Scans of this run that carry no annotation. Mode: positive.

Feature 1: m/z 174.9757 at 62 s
174.9738 <33>  172.9713 <49>  164.9777 <44>  157.9600 <100>  156.9630 <76>  154.9601 <50>  146.9692 <47>  140.9470 <44>  139.9570 <46>  138.9541 <64>  136.9774 <47>  134.9421 <43>  122.8939 <44>  121.9404 <43>  120.9526 <89>  118.9262 <48>  117.9580 <33>  113.9674 <37>  108.9646 <73>  97.9596 <67>  90.9072 <44>  88.9537 <58>

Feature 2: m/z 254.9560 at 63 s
254.9536 <27>  252.9507 <30>  236.9573 <40>  235.9780 <30>  235.9489 <30>  234.9442 <59>  221.9308 <38>  216.9325 <38>  200.9257 <29>  198.9290 <100>  196.9463 <25>  180.9402 <27>  167.9126 <23>  164.9240 <48>  156.9734 <27>  154.0448 <26>  149.9617 <44>  135.1248 <31>  134.9421 <34>  115.9670 <40>  109.0997 <32>  57.9761 <30>

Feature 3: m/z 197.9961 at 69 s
176.9651 <22>  176.9412 <28>  175.9704 <33>  174.9709 <44>  169.0751 <23>  158.9620 <16>  158.9319 <25>  157.9574 <17>  156.9647 <21>  155.9576 <25>  144.9373 <19>  140.9611 <29>  138.9566 <100>  134.9427 <24>  130.9765 <26>  122.9666 <32>  122.9512 <22>  120.9561 <25>  116.9765 <21>  110.0475 <18>  106.9936 <31>  105.0733 <23>

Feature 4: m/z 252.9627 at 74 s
235.9443 <24>  234.9501 <100>  233.9943 <14>  221.0890 <14>  219.9309 <15>  217.9338 <13>  216.9420 <20>  200.9264 <34>  199.9300 <8>  198.9296 <30>  183.9156 <16>  180.9157 <13>  178.9135 <15>  174.9794 <18>  167.0262 <13>  166.9773 <15>  162.9386 <15>  160.8948 <23>  156.9731 <37>  138.9712 <18>

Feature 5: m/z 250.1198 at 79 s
234.9539 <50>  216.9367 <75>  214.8714 <33>  208.9323 <43>  200.0051 <19>  198.9283 <100>  190.1596 <33>  183.9130 <40>  173.9253 <35>  166.9106 <32>  154.9301 <45>  143.0838 <36>  132.9494 <39>

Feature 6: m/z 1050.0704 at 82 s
1009.9230 <13>  976.6104 <28>  963.0736 <29>  945.0186 <14>  943.9995 <16>  925.6321 <24>  914.5720 <17>  887.1535 <21>  863.7927 <30>  844.6376 <23>  842.1176 <11>  787.9136 <40>  783.9966 <9>  783.5174 <29>  295.1071 <26>  144.0614 <30>  135.0551 <28>  129.0517 <100>  114.9274 <27>

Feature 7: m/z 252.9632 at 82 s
252.9659 <33>  236.9261 <30>  235.9468 <30>  234.9539 <100>  234.9323 <34>  231.1079 <26>  230.9264 <31>  218.8838 <22>  216.9368 <58>  216.9302 <20>  208.9149 <25>  198.9286 <83>  184.9697 <26>  183.9101 <25>  181.9424 <7>  161.9036 <32>  161.0235 <28>  154.9796 <21>  146.9713 <26>  140.9301 <22>

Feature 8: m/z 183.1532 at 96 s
156.9806 <43>  148.9613 <22>  147.0992 <43>  138.9573 <36>  135.9518 <12>  134.9490 <39>  133.9779 <83>  130.9489 <32>  126.9734 <51>  124.9781 <56>  120.9553 <74>  118.9455 <50>  117.9470 <54>  116.9720 <100>  115.9689 <53>  106.9625 <50>  104.9630 <44>  98.9605 <81>  89.9531 <48>  45.0149 <46>

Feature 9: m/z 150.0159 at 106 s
134.9396 <33>  116.9296 <100>  108.0584 <16>  63.8999 <11>

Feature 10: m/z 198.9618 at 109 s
179.0600 <11>  176.9781 <6>  175.9628 <14>  174.9710 <59>  160.0049 <13>  158.9602 <18>  157.9702 <19>  156.9613 <100>  152.9521 <18>  141.9670 <12>  140.9609 <15>  139.9490 <14>  138.9503 <45>  122.9709 <20>  122.9458 <24>  120.9553 <22>  116.9333 <20>  106.9914 <21>  97.9357 <18>

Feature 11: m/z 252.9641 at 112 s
252.9616 <22>  242.9097 <30>  235.9346 <30>  234.9504 <100>  219.9275 <25>  218.9472 <28>  217.9279 <23>  216.9347 <25>  215.9521 <37>  212.9182 <26>  200.9349 <16>  199.9181 <32>  198.9189 <46>  193.9131 <19>  190.9397 <19>  174.9846 <25>  174.0013 <27>  169.0566 <28>  165.9002 <31>  151.0724 <25>  120.9531 <26>  120.9071 <23>

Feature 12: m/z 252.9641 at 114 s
235.9408 <35>  234.9491 <100>  216.9378 <22>  212.9124 <23>  203.0224 <19>  201.9236 <18>  200.9434 <26>  199.9240 <17>  198.9289 <87>  183.9102 <23>  182.9855 <29>  169.9065 <12>  168.9195 <22>  165.9015 <40>  158.9342 <21>  156.9731 <22>  150.9183 <19>  139.0041 <18>  137.9642 <15>  136.9352 <18>  128.0792 <23>  113.9417 <24>

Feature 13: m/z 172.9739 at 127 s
156.9623 <92>  153.9506 <26>  153.0112 <30>  152.9521 <26>  139.0322 <19>  138.9501 <100>  134.9431 <48>  128.9592 <27>  124.9697 <49>  121.9423 <42>  120.9509 <38>  120.9356 <14>  116.9526 <38>  116.9364 <36>  106.9975 <42>

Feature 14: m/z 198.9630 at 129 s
192.9886 <27>  178.9162 <37>  176.9806 <39>  174.9732 <61>  169.0748 <37>  164.9160 <31>  158.9693 <30>  157.9621 <36>  156.9639 <100>  153.0210 <22>  150.9379 <60>  140.9621 <31>  138.9765 <45>  138.9508 <69>  134.9465 <38>  126.1293 <36>  123.0658 <52>  120.9509 <71>  119.9527 <31>  116.9834 <37>  112.0061 <37>  96.1067 <51>

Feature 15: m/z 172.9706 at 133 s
171.1151 <5>  170.9589 <37>  157.0155 <27>  156.9627 <100>  152.9595 <7>  142.9933 <59>  138.9543 <50>  134.9473 <53>  133.9633 <35>  124.9719 <36>  113.9077 <25>  112.9602 <22>  111.0120 <34>  101.9749 <28>  98.9606 <23>  97.9889 <34>

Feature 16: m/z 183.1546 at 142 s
174.9874 <43>  158.9895 <52>  156.9557 <34>  149.9663 <44>  149.9444 <48>  138.9650 <44>  134.0325 <43>  133.9853 <100>  133.0986 <22>  131.9622 <43>  126.9674 <100>  125.0587 <33>  123.0813 <44>  118.9412 <48>  116.9743 <76>  116.8601 <23>  104.9593 <60>  103.9723 <46>  102.9540 <41>  101.9508 <47>  97.9712 <39>  88.9517 <51>

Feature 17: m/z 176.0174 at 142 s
170.9563 <19>  158.9652 <62>  157.9597 <31>  156.9639 <100>  140.9610 <25>  140.9420 <30>  138.9601 <14>  131.0629 <50>  122.9456 <67>  120.9707 <37>  120.9531 <19>  115.9743 <16>  106.9935 <17>  106.9667 <41>  98.9745 <30>  94.9221 <30>  90.9051 <30>

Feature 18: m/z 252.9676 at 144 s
236.9446 <25>  235.9445 <31>  234.9465 <100>  231.1322 <31>  225.9032 <33>  216.9490 <38>  216.9300 <34>  208.9294 <16>  200.9279 <21>  199.9403 <27>  199.0800 <30>  198.9166 <22>  198.1320 <19>  197.8855 <18>  194.9511 <20>  190.9480 <25>  183.9075 <19>  180.9344 <23>  150.9599 <21>  138.9619 <25>  136.9212 <22>  77.0674 <17>

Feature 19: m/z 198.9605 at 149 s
194.9094 <18>  176.9727 <29>  175.9786 <23>  174.9740 <29>  166.9722 <24>  159.0571 <27>  158.9718 <28>  157.9626 <29>  156.9625 <100>  154.0741 <29>  141.0696 <28>  140.9632 <51>  138.9530 <29>  135.9378 <21>  134.9464 <16>  120.9532 <29>  116.9763 <23>  116.9354 <27>  109.9555 <20>  106.9954 <31>  106.9543 <26>  91.0531 <23>

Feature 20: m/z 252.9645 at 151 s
237.9288 <21>  235.9467 <30>  234.9512 <100>  234.2164 <31>  218.9367 <25>  216.9424 <77>  213.9182 <26>  206.9660 <25>  201.0109 <23>  199.9260 <23>  198.9310 <46>  190.9341 <29>  167.9121 <30>  153.9279 <24>  146.9170 <32>  136.9187 <23>  132.1015 <24>  131.0855 <26>  126.9710 <26>  121.1041 <29>  116.9461 <26>  78.0173 <30>

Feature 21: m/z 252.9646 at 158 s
236.9510 <35>  235.9511 <30>  234.9546 <100>  218.9326 <22>  217.9400 <24>  216.9442 <49>  205.0098 <26>  200.9323 <21>  199.9377 <21>  198.9264 <75>  195.9363 <24>  191.9424 <27>  188.9650 <27>  183.9185 <32>  180.9186 <17>  167.0959 <21>  154.9182 <24>  122.9688 <24>  115.9657 <31>  113.9907 <29>  101.9529 <18>  57.9063 <33>

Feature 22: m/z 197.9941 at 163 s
175.9682 <25>  174.9731 <95>  170.9642 <45>  169.0750 <29>  162.1344 <5>  156.9638 <100>  150.9870 <23>  146.9666 <14>  140.9610 <25>  140.9445 <21>  139.9515 <21>  139.1544 <6>  139.0300 <5>  138.9695 <31>  138.9530 <69>  135.1386 <11>  128.0005 <30>  124.9787 <27>  120.9494 <23>  105.0691 <27>  100.9545 <16>  85.9718 <17>

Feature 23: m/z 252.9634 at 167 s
242.9192 <30>  234.9508 <71>  229.9236 <32>  218.9400 <26>  216.9304 <22>  214.9532 <26>  213.0781 <29>  201.9237 <29>  199.9375 <30>  198.9313 <100>  198.9060 <22>  195.9056 <25>  189.8551 <24>  186.9294 <27>  165.9093 <25>  164.9340 <22>  156.9832 <29>  140.1116 <34>  134.9419 <33>  128.9163 <24>  112.9983 <39>  49.9420 <30>

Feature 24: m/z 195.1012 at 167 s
174.9733 <100>  170.9485 <33>  170.9251 <36>  170.0467 <12>  166.9594 <7>  156.9732 <33>  156.9557 <52>  140.9704 <27>  138.9498 <96>  137.0470 <17>  135.0067 <28>  134.9396 <33>  133.9219 <28>  122.9464 <25>  116.9312 <24>  115.9647 <30>  115.9304 <37>

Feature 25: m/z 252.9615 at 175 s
237.8983 <17>  236.9537 <21>  235.9621 <18>  234.9445 <100>  228.0982 <24>  216.9594 <25>  216.9358 <67>  208.9264 <14>  208.0958 <22>  200.9317 <23>  198.9299 <26>  198.9253 <69>  192.9830 <26>  190.8930 <31>  158.0096 <31>  156.9706 <22>  152.9545 <21>  149.9053 <23>  136.8979 <26>  120.9531 <20>  119.0910 <22>  98.9725 <30>

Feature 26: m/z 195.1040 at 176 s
178.0759 <27>  174.9714 <77>  173.9462 <53>  172.9842 <49>  172.9187 <37>  171.9883 <48>  156.9681 <100>  154.9127 <32>  152.9521 <32>  151.0920 <49>  141.0578 <40>  140.8971 <38>  138.9642 <45>  138.9565 <44>  134.9447 <47>  129.9873 <47>  116.9303 <46>  74.9574 <5>

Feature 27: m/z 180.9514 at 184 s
174.9635 <30>  171.0342 <40>  167.1084 <32>  158.9843 <44>  152.9495 <34>  146.9567 <31>  141.9613 <46>  140.9490 <29>  134.9418 <100>  128.0544 <13>  123.0723 <39>  122.9487 <38>  121.0691 <33>  120.9859 <31>  113.9884 <54>  105.9972 <21>  105.0792 <52>  97.9672 <18>

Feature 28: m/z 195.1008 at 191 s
193.1022 <24>  178.0495 <25>  174.9699 <51>  171.9624 <29>  169.1397 <33>  169.0672 <41>  163.9158 <10>  156.9608 <30>  156.9433 <30>  148.1150 <35>  138.9580 <100>  135.0599 <18>  122.9202 <12>  120.9379 <24>  116.9312 <71>  111.0666 <4>  106.0650 <33>

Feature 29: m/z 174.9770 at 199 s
174.9741 <27>  158.9617 <23>  157.9520 <11>  156.9619 <100>  156.1437 <32>  146.0967 <12>  140.9524 <21>  139.9489 <19>  138.9510 <38>  136.9700 <23>  120.9618 <24>  120.9377 <24>  115.9667 <20>  108.9996 <21>  104.0575 <28>  95.1025 <29>  92.9007 <17>  87.9446 <23>  63.9412 <19>  51.9865 <22>

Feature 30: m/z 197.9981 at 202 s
176.9796 <37>  174.9754 <100>  170.9511 <8>  169.0749 <23>  168.9610 <24>  166.9646 <33>  158.9694 <13>  157.9706 <43>  157.9620 <22>  156.9606 <55>  148.9420 <25>  143.0766 <26>  140.9571 <36>  139.9489 <28>  138.9520 <51>  137.9736 <26>  131.9485 <21>  122.9510 <17>  120.9539 <36>  116.9290 <12>  114.9574 <26>  105.0895 <35>

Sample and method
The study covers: Acropora, Porites
Acquired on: maXis
Preparation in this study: Tissue discs extracted in 70% methanol/30% water; Bruker maXis qTOF, water-acetonitrile gradient with 0.1% formic acid, 0.5 ml/min, positive mode data-dependent MS/MS.
Sample: extract: 70% methanol; material: coral or algae tissue disc; transect sample: C; setting: Flint island; method: maXis qTOF positive mode
Project: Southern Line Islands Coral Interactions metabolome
